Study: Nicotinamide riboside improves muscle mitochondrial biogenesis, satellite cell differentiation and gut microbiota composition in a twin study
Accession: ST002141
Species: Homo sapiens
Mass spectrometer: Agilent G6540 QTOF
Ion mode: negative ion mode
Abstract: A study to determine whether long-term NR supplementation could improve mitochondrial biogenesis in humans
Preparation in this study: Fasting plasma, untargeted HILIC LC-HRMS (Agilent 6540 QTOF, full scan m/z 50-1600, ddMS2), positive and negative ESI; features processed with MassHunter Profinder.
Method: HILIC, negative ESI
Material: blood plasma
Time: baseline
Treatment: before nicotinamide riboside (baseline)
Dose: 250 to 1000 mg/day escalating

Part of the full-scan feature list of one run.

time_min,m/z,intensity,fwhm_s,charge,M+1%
0.77,911.004,1.3e3,27,-,-
0.77,270.992,1.2e3,10,-,-
0.77,248.991,1.2e3,4,-,-
0.78,765.000,1.7e3,39,-,-
0.79,993.005,1.2e3,71,-,-
0.81,597.001,1.6e3,4,-,-
0.82,364.994,1.7e3,15,-,-
0.82,310.989,1.2e3,4,-,-
0.85,893.009,1.2e3,7,-,-
0.85,975.004,1.2e3,135,-,-
0.86,119.036,1.3e3,23,-,-
0.87,855.659,1.8e3,3,-,-
0.87,857.671,1.2e3,4,-,-
0.89,829.645,1.2e3,2,-,-
0.90,646.999,1.9e3,118,-,-
0.90,282.998,1.4e3,11,-,-
0.91,258.994,2.0e3,4,-,-
0.91,670.992,1.8e3,9,-,-
0.91,385.168,1.2e3,2,-,-
0.92,366.992,1.8e3,8,-,-
0.92,588.992,1.8e3,5,-,-
0.92,846.997,1.7e3,13,-,-
0.92,735.004,1.5e3,5,-,-
0.92,817.005,1.4e3,6,-,-
0.92,330.994,1.4e3,8,-,-
0.96,518.989,1.9e3,6,-,-
0.96,398.996,1.9e3,3,-,-
0.98,750.538,1.4e3,3,-,-
0.98,913.004,1.4e3,75,-,-
1.01,929.004,1.5e3,48,-,-
1.01,735.519,1.3e3,4,-,-
1.01,749.571,1.2e3,5,-,-
1.02,298.994,2.0e3,23,-,-
1.02,638.996,2.0e3,97,-,-
1.02,722.998,1.6e3,90,-,-
1.02,805.001,1.5e3,54,-,-
1.02,817.002,1.5e3,18,-,-
1.02,733.548,1.4e3,4,-,-
1.03,460.993,2.1e3,23,-,-
1.03,686.998,2.1e3,50,-,-
1.03,360.992,2.1e3,14,-,-
1.03,714.998,2.1e3,75,-,-
1.03,707.000,2.0e3,62,-,-
1.03,716.998,2.0e3,20,-,-
1.03,743.000,2.0e3,62,-,-
1.03,741.001,1.9e3,34,-,-
1.03,720.998,1.8e3,54,-,-
1.03,803.001,1.8e3,76,-,-
1.03,983.000,1.8e3,7,-,-
1.03,278.990,1.7e3,9,-,-
1.03,839.005,1.6e3,21,-,-
1.03,260.996,1.6e3,10,-,-
1.03,234.985,1.6e3,26,-,-
1.03,282.992,1.5e3,5,-,-
1.03,267.008,1.5e3,4,-,-
1.03,951.010,1.5e3,8,-,-
1.03,206.990,1.4e3,40,-,-
1.03,931.005,1.4e3,62,-,-
1.03,155.874,1.3e3,20,-,-
1.04,94.995,2.1e3,4,-,-
1.04,700.998,1.9e3,103,-,-
1.04,783.002,1.8e3,54,-,-
1.04,791.001,1.8e3,52,-,-
1.04,705.003,1.8e3,4,-,-
1.04,209.003,1.7e3,6,-,-
1.04,190.995,1.6e3,5,-,-
1.04,925.006,1.6e3,29,-,-
1.04,134.866,1.6e3,8,-,-
1.04,132.868,1.5e3,4,-,-
1.04,235.001,1.5e3,5,-,-
1.04,917.005,1.4e3,9,-,-
1.04,921.004,1.4e3,21,-,-
1.04,901.004,1.4e3,46,-,-
1.04,919.000,1.3e3,26,-,-
1.04,947.015,1.3e3,2,-,-
1.04,923.007,1.3e3,4,-,-
1.04,1013.003,1.2e3,27,-,-
1.04,1044.996,1.2e3,21,-,-
1.04,1079.008,1.2e3,67,-,-
1.05,633.001,2.1e3,4,-,-
1.05,252.991,2.1e3,10,-,-
1.05,672.997,2.0e3,34,-,-
1.05,732.999,2.0e3,68,-,-
1.05,1033.991,1.9e3,44,-,-
1.05,208.985,1.8e3,9,-,-
1.05,310.992,1.5e3,30,-,-
1.05,146.988,1.5e3,8,-,-
1.05,755.004,1.5e3,6,-,-
1.05,182.993,1.2e3,4,-,-
1.06,668.999,1.8e3,81,-,-
1.06,1049.014,1.3e3,8,-,-
1.06,200.998,1.3e3,23,-,-
1.07,195.052,2.0e3,2,-,-
1.07,1009.006,1.3e3,11,-,-
1.07,977.005,1.2e3,39,-,-
1.09,462.994,2.1e3,50,-,-
1.10,316.991,1.7e3,6,-,-
1.10,330.994,1.5e3,9,-,-
1.10,991.008,1.2e3,20,-,-
1.11,883.011,1.2e3,15,-,-
1.12,662.996,1.6e3,17,-,-
1.12,706.996,1.5e3,4,-,-
1.12,380.989,1.4e3,6,-,-
1.12,947.001,1.2e3,5,-,-
1.13,656.319,1.2e3,2,-,-
1.14,362.987,1.5e3,4,-,-
1.14,854.998,1.2e3,12,-,-
1.15,181.051,1.4e3,4,-,-
1.15,270.983,1.2e3,13,-,-
1.15,236.982,1.1e3,8,-,-
1.16,436.991,2.0e3,7,-,-
1.17,226.989,2.0e3,5,-,-
1.17,322.990,1.8e3,7,-,-
1.17,360.991,1.5e3,4,-,-
1.17,849.004,1.4e3,26,-,-
1.18,576.991,1.7e3,6,-,-
1.18,212.997,1.3e3,9,-,-
1.18,609.001,1.3e3,7,-,-
1.18,923.005,1.1e3,10,-,-
1.19,486.994,2.0e3,56,-,-
1.19,815.001,1.6e3,146,-,-
1.19,983.003,1.2e3,121,-,-
1.20,761.000,1.6e3,123,-,-
1.20,981.008,1.2e3,7,-,-
1.20,246.996,1.2e3,7,-,-
1.21,278.992,1.4e3,9,-,-
1.21,957.000,1.3e3,14,-,-
1.22,600.995,2.0e3,76,-,-
1.22,336.988,1.8e3,12,-,-
1.22,480.309,1.6e3,2,-,-
1.23,460.994,2.0e3,17,-,-
1.23,380.996,1.8e3,4,-,-
1.23,894.999,1.4e3,11,-,-
1.24,362.991,2.0e3,81,-,-
1.24,614.343,1.7e3,3,-,-
1.25,695.000,2.0e3,13,-,-
1.25,578.302,1.7e3,2,-,-
1.25,512.993,1.7e3,11,-,-
1.25,286.989,1.6e3,10,-,-
1.25,538.316,1.4e3,2,-,-
1.26,284.993,1.4e3,5,-,-
1.27,1111.692,1.9e3,3,1,68
1.27,715.006,1.7e3,4,-,-
1.28,404.998,1.8e3,5,-,-
1.28,312.993,1.7e3,11,-,-
1.28,1109.679,1.6e3,3,-,-
1.28,508.339,1.6e3,4,-,-
1.28,236.981,1.4e3,4,-,-
1.28,1157.696,1.3e3,2,-,-
1.29,380.990,1.6e3,4,-,-
1.29,1079.675,1.6e3,2,-,-
1.29,958.991,1.2e3,4,-,-
1.30,650.997,1.9e3,101,-,-
1.30,298.994,1.8e3,46,-,-
1.30,240.989,1.4e3,5,-,-
1.31,296.997,1.7e3,4,-,-
1.31,360.994,1.7e3,10,-,-
1.32,396.989,2.1e3,7,-,-
1.32,328.994,1.4e3,9,-,-
1.32,670.992,1.2e3,6,-,-
1.33,402.997,1.9e3,5,-,-
1.33,304.991,1.7e3,7,-,-
1.33,1049.633,1.5e3,3,-,-
1.33,905.000,1.2e3,8,-,-
1.34,336.991,2.1e3,6,-,-
1.34,476.992,2.0e3,35,-,-
1.34,844.995,1.2e3,4,-,-
1.34,1015.000,1.2e3,7,-,-
1.35,557.320,1.6e3,19,-,-
1.36,1520.970,1.4e3,2,-,-
1.36,907.008,1.2e3,23,-,-
1.37,266.991,1.6e3,17,-,-
1.37,562.315,1.6e3,4,-,-
1.37,579.341,1.4e3,4,-,-
1.38,900.999,1.3e3,12,-,-
1.39,354.996,1.9e3,7,-,-
1.39,236.981,1.3e3,5,-,-
1.39,449.254,1.3e3,4,-,-
1.39,775.005,1.2e3,6,-,-
1.40,576.998,1.8e3,19,-,-
1.40,182.991,1.2e3,7,-,-
1.41,680.998,1.9e3,102,-,-
1.41,274.989,1.9e3,29,-,-
1.41,478.993,1.9e3,12,-,-
1.41,526.991,1.8e3,12,-,-
1.41,428.989,1.5e3,6,-,-
1.41,282.996,1.5e3,28,-,-
1.41,200.998,1.2e3,39,-,-
1.42,498.994,2.1e3,10,-,-
1.42,334.991,2.0e3,27,-,-
1.42,430.990,2.0e3,7,-,-
1.42,304.988,1.8e3,4,-,-
1.42,252.990,1.5e3,31,-,-
1.44,444.995,2.1e3,13,-,-
1.44,373.000,2.0e3,5,-,-
1.44,696.999,2.0e3,97,-,-
1.44,312.991,1.9e3,42,-,-
1.44,524.997,1.8e3,5,-,-
1.44,278.990,1.6e3,12,-,-
1.44,825.002,1.6e3,70,-,-
